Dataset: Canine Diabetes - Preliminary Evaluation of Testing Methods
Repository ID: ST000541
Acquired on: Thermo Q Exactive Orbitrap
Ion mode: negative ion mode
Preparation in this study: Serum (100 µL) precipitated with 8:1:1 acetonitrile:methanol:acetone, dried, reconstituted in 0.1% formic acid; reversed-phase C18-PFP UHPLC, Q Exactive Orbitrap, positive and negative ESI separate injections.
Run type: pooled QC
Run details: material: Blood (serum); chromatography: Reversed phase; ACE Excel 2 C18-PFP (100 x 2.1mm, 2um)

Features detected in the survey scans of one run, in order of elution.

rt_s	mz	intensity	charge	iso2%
37	408.9348	2.0e5	1	35
37	560.8878	2.0e5	-	-
37	128.9805	1.6e5	-	-
37	216.9386	1.5e5	-	-
37	352.9088	1.5e5	-	-
37	576.8648	1.4e5	-	-
37	476.9223	1.3e5	-	-
37	84.9902	4.1e5	-	-
37	360.9253	2.9e5	1	-
37	268.9527	2.7e5	-	-
37	444.8907	1.8e5	-	-
37	428.9129	1.4e5	-	-
37	496.9009	1.2e5	-	-
37	628.8749	1.2e5	-	-
37	644.8515	1.0e5	-	-
37	696.8605	9.7e4	-	-
38	224.9628	6.1e5	-	-
38	290.9343	4.1e5	-	-
38	564.8873	1.0e5	-	-
38	178.9573	9.9e4	-	-
38	632.8748	9.6e4	-	-
38	514.8936	6.7e5	1	-
38	430.9284	6.3e5	1	16
38	382.9197	5.6e5	-	-
38	582.8815	5.1e5	1	-
38	498.9161	4.6e5	1	18
38	650.8692	3.6e5	1	-
38	566.9031	3.5e5	1	21
38	648.8764	3.2e5	1	-
38	334.9235	3.1e5	-	-
38	718.8564	2.7e5	-	-
38	786.8434	2.4e5	1	45
38	634.8910	2.3e5	1	19
38	448.8905	2.0e5	-	-
38	702.8790	1.5e5	1	-
38	516.8784	1.4e5	-	-
38	716.8414	1.1e5	1	-
38	784.8267	1.1e5	1	-
38	292.9512	9.9e4	-	-
38	586.8817	3.0e5	-	-
38	380.9038	2.1e5	-	-
38	854.8298	1.5e5	-	-
38	858.8341	1.3e5	1	-
38	687.8703	1.0e5	-	-
38	922.8161	9.6e4	1	48
38	358.9228	2.4e5	-	-
38	790.8472	1.5e5	1	-
38	755.8584	1.4e5	-	-
38	584.8676	1.3e5	-	-
38	804.8104	9.4e4	-	-
38	450.9073	4.6e5	-	-
38	518.8942	3.6e5	1	-
38	722.8596	1.9e5	1	-
38	530.8681	1.6e5	-	-
38	789.8508	1.6e5	-	-
38	865.8255	1.5e5	-	-
38	462.8796	1.4e5	-	-
38	721.8629	1.4e5	-	-
38	394.8915	1.3e5	-	-
38	763.8439	1.3e5	1	54
38	857.8398	1.2e5	-	-
38	734.8313	1.1e5	-	-
38	802.8157	1.1e5	-	-
39	466.8813	1.6e5	-	-
39	738.8310	1.6e5	-	-
39	831.8314	1.3e5	1	-
39	652.8572	1.1e5	-	-
39	792.8609	7.7e5	1	-
39	766.8540	3.9e5	1	-
39	868.8369	2.5e5	-	-
39	654.8700	2.3e5	1	-
39	262.9188	2.0e5	-	-
39	534.8684	1.5e5	1	-
39	797.8373	1.3e5	-	-
39	666.8445	1.3e5	-	-
39	720.8496	1.2e5	-	-
39	398.8939	1.2e5	-	-
39	729.8506	1.2e5	-	-
39	942.7939	1.0e5	1	-
39	876.8223	5.4e5	1	14
39	860.8487	4.4e5	1	-
39	698.8661	4.0e5	1	-
39	800.8496	3.7e5	1	-
39	756.8190	3.2e5	1	-
39	834.8417	2.9e5	1	-
39	774.8419	2.6e5	1	-
39	330.9061	2.6e5	-	-
39	758.8717	2.5e5	-	-
39	706.8536	2.5e5	1	-
39	928.8356	2.4e5	1	-
39	842.8300	2.4e5	-	-
39	690.8809	2.2e5	-	-
39	902.8298	2.0e5	1	-
39	664.8762	1.9e5	-	-
39	602.8552	1.8e5	-	-
39	670.8451	1.6e5	1	-
39	598.8562	1.6e5	-	-
39	910.8179	1.5e5	-	-
39	816.8213	1.5e5	1	-
39	826.8618	1.4e5	-	-
